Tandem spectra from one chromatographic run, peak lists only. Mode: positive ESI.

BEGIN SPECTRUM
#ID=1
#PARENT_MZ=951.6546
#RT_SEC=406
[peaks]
951.6570 100.0
949.6502 0.8
586.2935 0.8
531.4547 0.7
499.3457 0.9
490.3244 1.6
489.3323 2.3
488.3374 0.7
487.3421 1.3
487.2805 0.7
486.3264 0.7
485.3037 2.7
471.3070 0.9
464.2849 0.7
411.2852 0.7
343.2038 0.7
333.2223 0.7
200.9573 1.3
184.0731 1.1
184.0424 0.7
149.1277 0.8
99.0819 0.8
END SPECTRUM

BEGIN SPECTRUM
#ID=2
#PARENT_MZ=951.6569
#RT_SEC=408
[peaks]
951.6561 100.0
949.6510 3.5
490.3096 4.1
489.3141 5.6
485.3210 6.5
471.3273 4.1
466.2911 3.0
452.2428 3.4
307.1003 3.4
233.1200 3.0
228.1648 3.1
210.0525 2.9
200.9597 3.4
184.0747 6.0
158.9729 6.1
134.9762 3.6
END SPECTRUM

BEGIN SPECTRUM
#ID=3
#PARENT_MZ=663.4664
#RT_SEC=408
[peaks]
663.4615 100.0
622.0437 3.3
604.3450 3.3
405.2695 3.2
402.2898 2.6
374.1448 2.8
330.9200 3.4
304.9956 2.6
290.2603 3.6
242.1430 2.8
231.1043 2.9
205.1004 2.7
184.0751 11.0
181.0769 3.8
140.0490 2.9
END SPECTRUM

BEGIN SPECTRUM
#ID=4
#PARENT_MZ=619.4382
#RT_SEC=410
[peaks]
619.4409 80.4
602.0204 6.5
558.0200 33.0
541.0008 6.9
540.0062 100.0
539.8927 4.8
477.9878 39.0
475.9937 19.6
457.9861 7.1
455.9867 14.6
415.9711 12.4
413.9754 12.4
393.9716 26.3
371.9783 5.1
351.9693 8.2
332.9416 4.2
331.9550 12.7
291.9266 4.3
290.9291 5.0
289.9469 8.3
269.9338 4.2
184.0731 20.4
END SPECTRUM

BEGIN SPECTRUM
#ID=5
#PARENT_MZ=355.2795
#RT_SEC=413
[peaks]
355.2807 100.0
303.1470 5.3
285.1749 5.5
217.0674 2.9
184.0745 6.8
137.0621 3.8
135.0533 2.8
133.0712 3.0
END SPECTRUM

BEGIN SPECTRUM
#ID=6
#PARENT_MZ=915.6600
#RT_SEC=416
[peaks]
826.6031 5.1
825.6116 10.4
807.5810 4.7
525.3516 5.1
431.3168 15.7
414.3085 11.0
413.3039 44.5
411.2934 5.6
397.3050 5.4
396.2956 29.6
395.2937 100.0
393.2773 4.7
301.2608 7.5
283.2434 16.1
273.2068 5.7
271.2086 25.9
271.1628 4.1
256.2071 8.3
255.2105 40.3
254.1995 10.6
253.1976 42.1
184.0763 6.4
END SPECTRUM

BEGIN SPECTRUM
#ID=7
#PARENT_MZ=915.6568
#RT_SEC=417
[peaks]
843.6137 5.6
826.6023 4.6
825.6073 6.3
525.3599 3.9
431.3140 10.8
414.3057 13.4
413.3036 46.2
397.3045 5.9
396.2952 30.6
395.2935 100.0
383.2559 3.7
377.2849 4.1
301.2519 6.1
284.2457 5.5
283.2429 18.0
273.2232 4.3
272.2079 6.1
271.2065 24.5
256.2119 11.2
255.2103 45.9
254.1992 6.7
253.1964 30.4
END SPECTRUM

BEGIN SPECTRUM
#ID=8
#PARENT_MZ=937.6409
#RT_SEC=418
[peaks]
937.6409 100.0
935.6273 3.4
935.5652 0.9
919.6148 1.1
917.6291 1.0
691.7537 1.1
598.9214 0.9
521.2885 1.0
504.3539 1.1
489.3204 5.2
485.3419 1.1
471.3128 2.4
471.2686 1.1
471.2229 1.2
395.2967 1.3
336.2514 1.1
302.9697 1.2
226.9604 1.0
184.0757 2.5
END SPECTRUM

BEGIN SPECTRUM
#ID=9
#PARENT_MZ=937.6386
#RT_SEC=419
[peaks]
937.6437 100.0
935.6608 9.3
935.6204 6.7
644.0516 2.6
574.2176 2.7
489.3194 3.3
472.3015 3.3
471.3099 3.3
471.2474 2.8
427.3111 2.6
397.3152 2.7
395.2944 5.6
379.2798 4.1
315.1640 2.5
301.2440 2.8
255.1922 2.6
226.9561 3.5
200.9566 6.4
184.0721 3.1
125.0016 2.6
111.0765 3.1
107.9739 2.6
END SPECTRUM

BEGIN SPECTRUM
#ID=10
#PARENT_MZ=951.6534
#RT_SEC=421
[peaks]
951.6535 100.0
949.6404 1.1
948.4199 0.6
858.6367 0.7
490.3115 1.0
489.3197 1.5
487.3551 0.8
487.3234 0.6
486.3206 2.7
486.2457 0.7
485.3217 6.6
481.2462 0.8
471.3059 0.6
396.2935 0.9
395.2994 0.7
379.2067 0.6
315.0123 0.6
270.9844 0.7
256.2121 0.6
254.9689 0.7
253.1954 0.6
146.9836 0.6
END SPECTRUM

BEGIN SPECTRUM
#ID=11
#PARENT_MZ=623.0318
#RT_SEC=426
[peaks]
623.0321 100.0
558.0148 42.6
541.0096 11.8
540.0029 99.0
539.9009 8.6
478.9866 8.2
477.9883 52.8
475.9892 36.2
457.9822 8.9
455.9884 28.5
415.9716 18.6
413.9741 15.0
393.9685 33.9
373.9668 6.5
351.9630 15.4
333.9533 6.0
331.9521 18.0
329.9583 8.5
291.9398 9.2
289.9442 16.5
287.9491 7.4
269.9388 9.3
END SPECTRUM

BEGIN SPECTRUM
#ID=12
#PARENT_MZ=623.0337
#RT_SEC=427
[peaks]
623.0314 100.0
558.0178 38.5
541.0121 22.0
540.0059 95.2
478.9697 6.2
477.9878 46.9
475.9962 18.3
457.9868 6.2
455.9870 24.7
415.9727 17.4
413.9787 32.7
393.9707 25.7
373.9652 5.6
351.9608 7.7
331.9514 13.5
329.9521 10.5
290.9257 7.7
289.9441 12.0
287.9568 9.4
269.9336 6.8
204.9746 6.2
184.0766 6.6
END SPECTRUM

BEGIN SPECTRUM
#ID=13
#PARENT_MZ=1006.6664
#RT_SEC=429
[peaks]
827.6317 10.6
575.3442 22.8
574.3397 46.6
574.2979 16.7
557.3444 10.6
556.3314 34.1
539.3267 10.0
538.3159 16.2
520.3059 23.7
504.3054 8.5
502.3012 31.1
431.3142 10.4
413.3061 52.6
397.3055 29.9
396.2949 24.4
395.2953 100.0
377.2822 10.0
271.2052 30.2
255.2100 14.4
254.1989 8.4
253.1968 50.8
238.0775 14.7
END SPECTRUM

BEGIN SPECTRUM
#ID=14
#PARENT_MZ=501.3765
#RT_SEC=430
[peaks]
501.3742 100.0
397.3025 5.8
396.2920 2.5
378.2574 2.5
297.2213 2.4
295.2068 3.8
255.2107 11.5
255.1891 6.1
254.2126 4.9
253.1953 5.5
250.1175 2.7
241.1997 4.4
238.1544 2.2
223.1469 2.2
209.1198 2.2
185.1371 6.1
184.0700 5.6
183.1127 2.3
171.1277 2.8
159.1203 2.6
158.9605 2.9
147.1166 6.1
END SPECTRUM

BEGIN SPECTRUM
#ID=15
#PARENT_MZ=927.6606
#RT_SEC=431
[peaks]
445.3301 17.7
443.3192 10.4
431.3131 16.2
427.3214 39.2
425.3076 34.3
414.3137 10.2
413.3062 34.0
411.2894 17.7
409.3109 52.2
396.2972 15.6
395.2935 67.8
393.2784 18.6
299.2361 14.5
283.2410 12.5
273.2233 12.0
272.2057 14.9
271.2054 63.2
269.1941 13.0
256.2126 21.9
255.2092 100.0
254.1997 9.6
253.1898 30.1
END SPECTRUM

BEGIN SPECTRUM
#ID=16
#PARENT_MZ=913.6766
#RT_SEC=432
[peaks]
841.6456 10.9
823.6295 8.5
428.3223 10.2
427.3195 34.7
413.2805 8.3
411.3279 14.6
410.3154 44.2
409.3097 100.0
398.3061 8.4
397.3138 30.6
396.2959 11.8
395.2967 35.6
379.2998 8.1
377.2838 13.8
284.2576 11.2
283.2425 18.0
269.1864 7.9
256.2155 13.9
255.2105 54.5
253.1958 31.2
184.0760 10.3
155.0991 8.1
END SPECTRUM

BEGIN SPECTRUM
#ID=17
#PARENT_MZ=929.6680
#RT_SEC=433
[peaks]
445.3386 19.2
445.3004 12.6
443.3182 21.5
428.3169 20.4
427.3230 42.2
425.3058 12.8
414.3001 13.0
413.3013 29.0
411.3011 17.1
410.3063 19.5
409.3067 47.0
407.2953 11.1
395.2878 36.7
393.2754 18.4
301.2520 12.5
273.2243 13.7
272.2071 11.5
271.2085 45.4
256.2120 18.8
255.2109 100.0
253.1992 29.9
184.0754 16.0
END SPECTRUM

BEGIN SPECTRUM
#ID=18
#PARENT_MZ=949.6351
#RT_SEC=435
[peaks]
949.6453 55.0
877.5911 15.1
858.5828 7.6
782.5672 7.9
466.2798 12.8
465.2623 12.1
464.2839 100.0
425.3057 11.7
414.3033 19.1
413.3106 27.5
397.2988 9.3
396.3093 13.7
396.2820 8.8
395.2957 36.1
339.2713 10.8
272.2146 16.5
271.2062 30.2
255.2077 26.5
253.1972 29.8
251.1846 7.8
208.0668 8.4
201.1658 11.4
END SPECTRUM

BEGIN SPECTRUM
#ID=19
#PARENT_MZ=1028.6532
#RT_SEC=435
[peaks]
1011.5810 7.0
1010.6431 10.0
992.6498 8.5
957.6348 6.8
904.6346 14.1
904.5677 9.1
903.6077 19.4
582.3367 9.9
581.3290 39.6
580.3264 100.0
580.2257 9.5
563.3208 19.3
562.3123 58.5
562.2193 9.7
544.3055 54.1
527.3007 16.4
526.2988 33.7
471.2924 6.8
244.9658 6.1
184.0726 9.6
116.0866 6.1
105.0680 7.0
END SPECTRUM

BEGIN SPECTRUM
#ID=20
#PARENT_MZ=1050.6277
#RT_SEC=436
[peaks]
1050.6405 100.0
1048.6484 4.2
782.5872 3.9
600.8794 3.0
422.8173 3.5
338.3182 3.8
270.9777 3.9
226.9398 5.3
184.0752 3.3
134.9833 3.1
END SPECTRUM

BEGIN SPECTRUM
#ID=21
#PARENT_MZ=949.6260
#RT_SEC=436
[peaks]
949.6382 100.0
930.6151 8.2
876.5605 7.2
485.3235 7.1
466.2666 19.5
465.2934 31.3
464.2792 93.9
464.1946 13.8
462.2641 11.1
414.3121 11.1
413.3071 26.6
396.3007 13.9
395.2939 38.5
339.2631 10.0
276.1240 7.9
272.2097 7.8
271.2088 33.1
255.2115 22.8
253.1949 8.1
226.9387 8.6
201.1569 17.2
184.0756 20.3
END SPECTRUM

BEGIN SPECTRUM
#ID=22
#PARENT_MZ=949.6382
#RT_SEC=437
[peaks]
949.6400 100.0
876.5738 3.1
858.5861 2.7
504.3145 2.7
487.2976 6.5
486.3114 3.7
485.3273 6.8
485.2819 3.5
466.2910 4.3
465.2809 7.2
464.2795 35.0
414.3042 3.5
413.3113 11.8
396.2999 4.8
395.2802 9.1
339.2361 2.9
272.1948 3.2
271.2080 11.0
255.2103 9.1
236.0912 2.6
189.1337 2.7
184.0789 5.5
END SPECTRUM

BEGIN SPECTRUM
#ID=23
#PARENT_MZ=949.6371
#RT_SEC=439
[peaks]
949.6345 100.0
876.5900 2.7
572.2448 3.1
487.2813 3.4
485.3320 7.1
466.2776 2.5
464.2810 25.2
464.2106 4.6
445.2855 2.6
429.3086 4.3
414.3039 5.1
413.3108 7.1
410.3031 3.4
409.3094 4.9
398.2589 2.5
396.3008 2.7
395.2942 8.4
255.2146 7.0
254.1866 2.6
253.1989 2.9
208.0654 4.0
184.0757 6.1
END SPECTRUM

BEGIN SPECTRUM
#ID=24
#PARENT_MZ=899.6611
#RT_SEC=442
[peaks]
431.3220 6.2
416.3177 4.7
415.3207 11.8
414.3083 13.7
413.3052 30.8
398.3074 14.8
397.3015 34.0
396.2953 18.9
395.2933 100.0
313.2125 9.6
301.2544 7.1
284.2487 8.1
283.2434 26.5
271.2083 4.7
269.1803 4.5
256.2173 8.7
255.2122 35.7
254.2007 8.5
253.1979 19.8
213.1606 8.6
187.1436 4.2
184.0692 6.2
END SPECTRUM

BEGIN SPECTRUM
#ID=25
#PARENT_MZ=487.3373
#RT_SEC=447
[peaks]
487.3380 100.0
485.4041 4.7
485.3652 5.7
452.3464 4.2
427.3023 4.5
413.3031 4.5
135.1209 6.1
109.0795 4.5
96.0965 4.5
END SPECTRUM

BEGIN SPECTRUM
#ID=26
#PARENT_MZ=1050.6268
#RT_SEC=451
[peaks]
1050.6266 100.0
1048.6384 4.9
1047.5624 3.9
782.5690 3.5
769.4646 4.1
653.5585 3.5
584.2963 7.4
535.1342 3.2
470.2934 3.1
223.1454 3.0
216.9236 3.8
200.9529 3.3
184.0778 4.4
135.0028 3.6
END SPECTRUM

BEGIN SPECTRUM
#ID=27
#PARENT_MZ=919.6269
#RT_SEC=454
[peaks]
919.6289 100.0
534.4857 0.5
454.2958 1.3
453.2938 6.0
413.3046 0.7
396.2946 0.7
395.2951 0.9
255.1973 0.5
253.1950 0.5
184.0736 1.2
END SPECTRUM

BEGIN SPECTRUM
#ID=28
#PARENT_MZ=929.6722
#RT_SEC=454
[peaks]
857.6246 7.5
840.6283 7.0
839.6164 9.1
445.3302 9.3
431.3121 10.2
428.3230 7.8
427.3171 31.2
414.3054 8.7
413.3036 27.8
410.3116 29.9
409.3085 100.0
396.2948 14.6
395.2915 49.2
377.2817 9.0
283.2417 19.3
273.2203 6.5
272.2098 7.2
271.2050 29.6
256.2151 10.8
255.2098 44.8
254.1989 6.7
253.1957 29.1
END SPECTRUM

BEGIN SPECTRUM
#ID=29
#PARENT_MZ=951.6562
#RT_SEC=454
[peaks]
951.6528 100.0
949.6454 0.6
490.3243 0.7
489.3217 1.9
486.3284 0.7
485.3246 2.1
END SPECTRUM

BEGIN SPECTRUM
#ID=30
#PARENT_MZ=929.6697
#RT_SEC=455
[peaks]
875.6398 7.0
857.6292 7.6
839.6193 9.5
821.6046 7.7
445.3284 7.6
431.3121 9.6
428.3217 9.2
427.3187 32.4
414.3062 7.4
413.3035 28.8
411.3143 6.0
410.3120 30.3
409.3078 100.0
396.2964 12.5
395.2931 46.0
377.2829 8.3
283.2417 20.2
273.2212 6.5
271.2047 27.9
256.2142 10.8
255.2105 49.7
253.1947 26.8
END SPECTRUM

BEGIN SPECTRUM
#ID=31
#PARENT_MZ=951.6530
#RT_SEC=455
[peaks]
951.6524 100.0
490.3200 0.5
489.3157 1.5
486.3301 0.8
485.3196 2.3
END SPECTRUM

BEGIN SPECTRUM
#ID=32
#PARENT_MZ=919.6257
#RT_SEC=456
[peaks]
919.6256 100.0
917.6369 2.1
807.6136 1.6
454.2986 2.0
453.2941 10.5
414.2788 1.9
413.3025 2.0
395.3036 2.6
301.1366 2.5
259.1820 1.5
184.0731 5.7
END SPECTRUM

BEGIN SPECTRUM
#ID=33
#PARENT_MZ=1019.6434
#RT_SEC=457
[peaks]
953.6671 28.3
953.5892 12.6
952.6627 61.6
952.5657 12.4
952.5224 7.1
952.4736 7.6
951.6616 100.0
685.5366 5.3
684.5238 6.0
683.5203 8.8
625.4343 5.4
624.3707 6.5
518.3149 5.3
502.2093 6.8
500.4373 11.4
255.1753 6.0
184.0694 12.6
160.1239 5.9
END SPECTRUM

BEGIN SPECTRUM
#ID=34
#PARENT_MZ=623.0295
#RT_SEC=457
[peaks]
623.0328 100.0
559.0173 9.5
558.0217 31.6
541.0065 8.3
540.0017 97.2
477.9885 44.1
477.9294 8.6
475.9984 25.6
457.9813 8.5
455.9894 20.1
415.9747 17.7
413.9825 13.8
395.9681 7.4
393.9688 25.6
353.9623 7.5
352.9448 6.5
351.9605 10.0
331.9563 11.9
311.9454 6.7
290.9308 11.1
289.9482 7.8
287.9452 7.2
END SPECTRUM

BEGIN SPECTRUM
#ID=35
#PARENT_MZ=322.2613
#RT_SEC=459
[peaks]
320.2760 5.4
284.3111 5.2
264.2678 24.6
264.2292 7.3
251.2622 6.2
250.2536 38.9
250.2264 5.7
228.2187 6.2
208.2092 4.6
208.1783 5.6
184.0758 100.0
124.9989 12.5
107.0901 5.0
END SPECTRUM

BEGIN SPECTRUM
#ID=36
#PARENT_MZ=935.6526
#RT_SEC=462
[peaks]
933.6431 100.0
872.5656 9.3
683.4849 9.7
603.9124 6.3
489.3080 9.8
485.3194 12.1
472.3203 6.8
469.3206 10.4
428.3340 7.3
415.3126 7.6
414.2945 8.2
411.3215 9.0
410.3099 8.2
397.3087 11.2
394.8946 7.3
301.0016 6.7
256.2203 10.6
256.1866 7.8
255.2112 8.9
254.2091 6.3
253.1891 14.2
200.9504 6.7
END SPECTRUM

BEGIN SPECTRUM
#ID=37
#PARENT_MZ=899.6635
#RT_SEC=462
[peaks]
431.3113 14.7
414.3046 21.7
413.3018 57.5
411.3239 16.4
399.3127 9.7
398.3152 29.3
397.3091 100.0
397.2548 11.5
396.2993 30.3
395.2877 79.0
313.2166 11.9
287.2049 10.1
283.2415 9.8
271.2076 41.4
256.2176 10.6
255.2091 60.2
254.2040 20.1
253.1950 29.6
241.1956 9.1
226.9518 11.7
203.1797 10.6
184.0777 12.8
END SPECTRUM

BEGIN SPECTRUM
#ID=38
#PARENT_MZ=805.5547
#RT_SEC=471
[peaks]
750.5314 5.9
750.4934 4.0
749.4968 7.6
748.5801 5.7
748.5363 3.1
626.5204 9.8
625.5098 21.0
624.5563 6.4
624.5261 4.3
624.4751 3.8
621.5015 3.5
604.5436 3.6
603.5334 13.4
385.2260 2.8
326.8969 3.0
240.0960 2.6
226.9516 7.1
185.0546 2.6
184.0733 100.0
184.0381 6.0
158.9761 3.2
146.9829 31.7
END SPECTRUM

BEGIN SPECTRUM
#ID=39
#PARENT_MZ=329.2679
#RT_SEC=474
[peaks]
327.2434 3.7
327.0762 8.1
265.2690 12.4
264.2668 33.4
264.2398 11.9
252.2354 3.3
250.2462 10.2
233.0224 3.7
185.0824 5.7
184.0741 100.0
135.1291 3.9
135.0069 4.9
124.9972 8.0
END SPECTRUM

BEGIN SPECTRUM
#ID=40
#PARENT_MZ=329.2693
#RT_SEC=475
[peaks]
327.0839 3.1
265.2715 11.3
264.2673 54.2
236.2441 2.9
197.0783 2.1
186.0748 2.4
185.0574 3.8
184.0742 100.0
184.0098 3.6
125.0033 8.0
END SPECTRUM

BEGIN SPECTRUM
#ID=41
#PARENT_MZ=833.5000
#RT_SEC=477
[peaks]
773.4854 4.9
768.4851 3.8
699.5298 4.0
698.5245 15.1
697.5226 39.6
650.5176 6.9
649.5140 8.6
640.4476 5.9
639.4512 16.5
638.4538 51.2
627.5552 4.5
515.4645 12.3
515.4167 5.5
514.4566 34.2
492.4786 6.0
226.9567 3.9
208.0061 6.6
200.9553 4.4
185.0811 5.4
184.0746 100.0
146.9844 24.2
146.9463 6.2
END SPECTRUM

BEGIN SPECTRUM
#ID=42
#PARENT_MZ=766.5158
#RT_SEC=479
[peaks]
708.5013 2.3
707.4913 3.1
698.5262 11.8
697.5194 12.0
697.4398 2.5
640.4469 2.2
639.4565 10.9
638.4526 21.1
627.5198 2.9
625.5092 4.1
586.4747 3.0
516.4673 2.0
515.4709 5.9
514.4527 18.9
514.3692 3.0
329.2482 2.8
185.0664 3.9
184.0753 100.0
184.0306 2.0
167.9878 2.1
151.1371 2.1
146.9845 6.1
END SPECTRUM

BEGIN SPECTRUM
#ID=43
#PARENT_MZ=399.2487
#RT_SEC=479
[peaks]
383.3303 99.5
365.3172 56.2
275.2356 24.9
271.2075 20.8
213.1649 25.2
211.1477 27.6
207.2155 30.2
184.0705 31.0
183.1192 35.6
175.1104 100.0
173.1301 26.3
163.1104 23.5
159.1164 24.3
157.1006 48.8
149.1358 29.3
147.1186 35.3
145.1024 26.6
135.1185 32.4
133.1045 20.8
123.1182 21.8
121.0975 21.3
107.0887 22.7
END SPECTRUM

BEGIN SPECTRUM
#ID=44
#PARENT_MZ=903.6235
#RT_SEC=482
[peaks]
903.6354 100.0
901.6253 4.4
699.5092 3.8
698.5438 7.0
697.5341 21.7
697.4560 4.1
639.4511 8.7
638.4512 16.7
559.3156 2.9
514.4573 14.9
454.2975 8.0
453.2941 19.9
420.9024 3.1
397.3026 2.9
397.2773 3.2
362.9249 5.3
252.2223 2.8
226.9513 6.0
184.0737 5.0
163.9719 3.1
146.9806 3.8
146.9619 3.1
END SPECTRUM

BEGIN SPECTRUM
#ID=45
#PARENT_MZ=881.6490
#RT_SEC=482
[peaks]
827.6058 7.6
697.5189 6.6
638.4476 6.6
415.3206 8.4
414.2886 9.0
413.3025 28.1
398.3130 12.6
397.3061 61.7
397.2483 6.6
396.3063 27.7
396.2413 7.7
395.2939 100.0
377.2864 7.4
271.2066 9.1
255.2111 10.6
254.1891 7.8
253.1959 64.7
213.1624 10.0
211.1402 7.4
209.1544 11.6
184.0721 7.6
181.1263 7.7
END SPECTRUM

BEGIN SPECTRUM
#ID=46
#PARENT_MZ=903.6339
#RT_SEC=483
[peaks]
903.6264 100.0
901.6096 7.1
901.5637 6.9
699.5277 6.4
699.4842 6.6
698.5482 11.2
698.4688 8.4
697.5149 56.9
639.4637 25.7
639.4223 7.4
638.4438 13.0
638.3201 6.1
515.4853 7.9
514.4658 16.5
514.3661 6.3
454.2939 13.9
453.3037 29.4
453.1759 6.6
352.9164 8.3
226.9507 12.8
184.0666 19.7
146.9830 7.9
END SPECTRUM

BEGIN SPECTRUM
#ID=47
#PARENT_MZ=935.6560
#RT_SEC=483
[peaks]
935.6507 100.0
933.6525 27.4
933.4901 5.2
809.5627 5.9
698.5309 7.6
697.5209 6.1
697.4172 4.7
638.4409 7.6
487.2790 4.3
485.3294 13.9
473.3229 5.1
469.3423 4.3
456.8497 4.5
445.2296 5.6
340.0994 4.6
305.9789 6.1
286.9778 4.5
226.9510 8.1
184.0753 8.2
184.0407 4.8
158.9694 6.0
146.9874 4.0
END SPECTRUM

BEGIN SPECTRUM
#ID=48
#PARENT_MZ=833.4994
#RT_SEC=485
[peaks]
774.5642 5.9
699.5318 3.9
698.5387 4.6
698.4997 6.2
697.5137 12.4
697.4245 4.3
697.3680 3.9
650.5953 5.3
649.5128 11.6
639.4597 7.9
639.4178 5.8
639.3283 4.9
638.4430 29.4
638.3680 6.1
515.4578 10.5
514.4592 21.7
514.3980 6.3
226.9532 7.6
208.0022 10.0
185.0775 8.9
184.0741 100.0
146.9824 16.5
END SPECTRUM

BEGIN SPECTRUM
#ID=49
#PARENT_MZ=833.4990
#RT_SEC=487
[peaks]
773.3846 3.5
698.5396 5.0
697.5278 17.9
651.5036 6.4
650.5510 3.8
650.5030 4.7
649.5311 8.4
649.4836 4.0
640.4532 4.1
639.4611 11.2
639.4152 5.1
638.4457 13.7
515.4561 5.1
514.4508 12.6
514.3658 3.5
447.3270 3.6
414.2740 3.5
226.9551 5.8
207.9967 10.5
185.0738 6.1
184.0735 100.0
146.9832 22.3
END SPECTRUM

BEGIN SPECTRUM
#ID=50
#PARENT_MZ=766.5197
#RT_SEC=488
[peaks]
698.5365 6.0
698.5053 4.5
697.5317 12.0
697.4557 4.6
640.4653 4.8
639.4632 7.1
639.4268 6.4
638.4551 29.1
633.1511 3.5
623.5162 4.2
516.4538 4.1
515.4614 6.2
514.4635 28.2
514.4081 7.9
399.2514 3.7
226.9552 6.2
186.0827 4.5
185.0787 10.0
184.0761 100.0
164.0035 8.4
158.9650 5.2
146.9824 17.1
END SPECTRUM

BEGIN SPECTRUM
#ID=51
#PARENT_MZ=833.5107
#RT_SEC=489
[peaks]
776.5471 5.2
774.5728 4.0
699.5558 5.3
698.5336 8.0
697.5243 16.6
652.5417 7.2
651.5276 6.7
650.5345 5.9
650.4948 5.1
649.4872 4.3
640.4628 5.4
639.4449 8.8
638.4533 12.3
638.3998 4.4
627.5278 5.2
514.4550 13.1
355.0615 4.0
226.9556 8.9
207.9944 7.6
185.0786 4.6
184.0758 100.0
146.9820 14.1
END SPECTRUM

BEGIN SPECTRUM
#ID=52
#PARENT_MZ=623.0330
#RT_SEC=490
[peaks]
623.0345 100.0
558.0145 24.7
541.0074 10.8
540.0081 82.3
478.9759 6.9
477.9907 42.0
475.9893 29.7
455.9918 20.1
433.9794 7.0
415.9706 13.4
413.9799 10.9
413.9522 10.5
393.9751 17.7
373.9608 8.2
353.9460 8.0
351.9637 7.7
331.9564 15.9
290.9276 7.7
289.9448 6.2
248.9822 7.2
226.9515 5.8
168.0011 8.0
END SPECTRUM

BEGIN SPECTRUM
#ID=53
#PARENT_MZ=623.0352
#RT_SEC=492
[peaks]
623.0354 80.6
558.0160 34.2
541.0055 16.5
540.0083 100.0
539.9121 9.4
478.9794 11.0
477.9897 34.3
475.9959 22.5
457.9772 10.6
455.9880 21.1
413.9630 9.5
395.9699 6.2
393.9661 17.2
393.9050 5.8
373.9581 6.3
353.9607 6.7
351.9601 9.7
331.9533 10.3
311.9415 6.7
289.9424 6.3
287.9486 7.5
226.9503 7.5
END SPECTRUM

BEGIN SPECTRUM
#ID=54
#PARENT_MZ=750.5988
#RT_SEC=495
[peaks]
415.2740 5.5
414.2679 24.6
413.2640 100.0
360.3229 2.1
301.1393 12.5
184.0779 3.7
END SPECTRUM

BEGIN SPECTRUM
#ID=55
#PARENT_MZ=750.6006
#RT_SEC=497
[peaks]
415.2668 4.8
414.2671 23.5
413.2637 100.0
413.1496 2.6
360.3204 3.0
301.1408 9.0
189.0177 4.1
184.0739 13.6
146.9818 3.1
END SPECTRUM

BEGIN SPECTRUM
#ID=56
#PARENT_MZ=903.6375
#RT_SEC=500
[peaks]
903.6360 100.0
833.5972 3.2
778.5518 2.9
775.5242 3.0
698.5411 2.8
697.5157 3.4
556.8755 2.8
515.4518 3.4
514.4454 3.6
489.3149 4.0
489.2685 3.5
488.8937 3.3
430.9230 3.5
362.9224 2.8
305.9816 4.5
243.9492 3.4
226.9562 6.4
226.9225 3.1
200.9530 4.4
184.0804 3.3
158.9627 4.3
146.9794 5.0
END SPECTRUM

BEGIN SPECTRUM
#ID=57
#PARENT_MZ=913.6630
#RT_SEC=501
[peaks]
711.5324 5.5
652.4773 5.8
431.3112 12.1
414.3045 12.9
413.3031 34.4
412.3257 31.8
411.3244 100.0
396.2996 16.1
395.2935 51.1
379.2967 15.3
301.2232 6.5
283.2365 5.9
273.2223 6.3
271.2071 21.7
256.2138 12.1
255.2096 29.9
253.1924 13.5
226.9540 5.4
223.1731 7.1
213.1579 6.4
203.1791 7.5
145.0919 5.8
END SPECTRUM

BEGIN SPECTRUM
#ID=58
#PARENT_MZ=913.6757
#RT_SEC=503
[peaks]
824.6312 4.1
823.6252 6.5
431.3150 9.8
414.3057 8.0
413.3056 29.2
412.3277 28.7
411.3226 100.0
396.2952 15.2
395.2910 48.9
379.3000 13.0
377.2873 4.2
283.2417 5.5
273.2206 7.4
271.2070 17.2
256.2140 9.3
255.2091 31.9
253.1950 20.3
223.1691 5.6
213.1623 8.1
203.1772 4.3
201.1650 6.9
157.1228 4.8
END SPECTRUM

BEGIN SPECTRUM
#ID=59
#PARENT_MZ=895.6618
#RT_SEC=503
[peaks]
420.9145 7.1
414.3070 6.6
413.3062 23.8
412.3230 19.4
411.3232 100.0
397.3026 7.1
396.3036 9.4
396.2811 7.1
395.2907 43.7
379.2978 17.2
352.9099 6.3
289.2192 6.5
272.1989 6.0
271.2059 15.6
271.1719 6.7
256.2049 6.4
255.2098 28.4
253.1981 7.8
226.9489 6.9
213.1682 7.7
211.1528 6.2
199.1451 6.1
END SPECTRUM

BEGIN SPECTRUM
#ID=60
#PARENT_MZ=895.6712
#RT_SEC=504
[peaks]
420.8923 9.6
413.3095 30.4
412.3246 33.8
411.3245 100.0
397.3074 11.6
396.2838 10.7
395.2931 40.6
395.2433 7.8
380.2986 13.2
379.2975 18.4
352.9148 14.2
271.2017 21.2
256.2157 14.4
255.2117 33.4
253.1932 16.9
241.1970 14.2
227.1788 12.6
226.9457 14.3
213.1658 30.7
200.9568 10.0
184.0830 7.7
97.1053 11.2
END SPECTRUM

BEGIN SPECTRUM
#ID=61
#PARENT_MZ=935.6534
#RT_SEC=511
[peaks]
935.6590 100.0
782.5369 6.2
528.4765 4.0
489.3168 10.1
484.3145 3.8
464.2719 4.8
404.9020 5.2
394.8911 4.5
388.8305 3.7
362.9421 3.7
336.9231 9.4
320.8632 5.0
311.0462 4.1
286.9892 5.6
268.9584 4.2
226.9506 16.0
200.9512 8.3
200.9277 6.9
174.9489 4.8
158.9660 3.8
146.9833 5.1
END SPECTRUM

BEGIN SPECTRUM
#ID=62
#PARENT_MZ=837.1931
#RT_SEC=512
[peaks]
837.1937 100.0
835.6455 11.9
834.6132 11.6
834.5077 8.2
775.5337 8.1
774.5672 9.9
654.6246 8.9
653.5464 9.0
650.5721 10.2
649.5256 9.6
430.9153 12.0
362.9224 24.2
299.0771 8.5
294.9388 8.2
270.9789 12.8
239.0994 9.4
226.9512 49.8
207.9831 8.6
200.9523 18.7
185.0826 10.2
184.0741 67.1
146.9836 31.4
END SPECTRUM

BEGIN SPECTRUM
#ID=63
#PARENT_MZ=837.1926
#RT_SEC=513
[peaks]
837.2007 100.0
835.5928 10.8
778.6220 10.7
774.5788 10.9
653.5312 10.7
652.5952 19.6
651.5125 10.2
430.9070 13.7
362.9300 14.1
357.0722 13.7
357.0365 10.1
355.0672 16.8
299.0701 11.2
294.9287 10.3
294.8765 12.8
226.9493 80.9
216.9247 14.1
200.9538 14.2
185.0838 13.6
184.0734 73.2
158.9686 19.4
146.9837 43.3
END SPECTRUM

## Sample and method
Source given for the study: animalia
Instrument: maXis
Preparation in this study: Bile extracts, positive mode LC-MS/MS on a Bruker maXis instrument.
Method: positive mode LC-MS/MS, maXis
Material: bile
Dataset: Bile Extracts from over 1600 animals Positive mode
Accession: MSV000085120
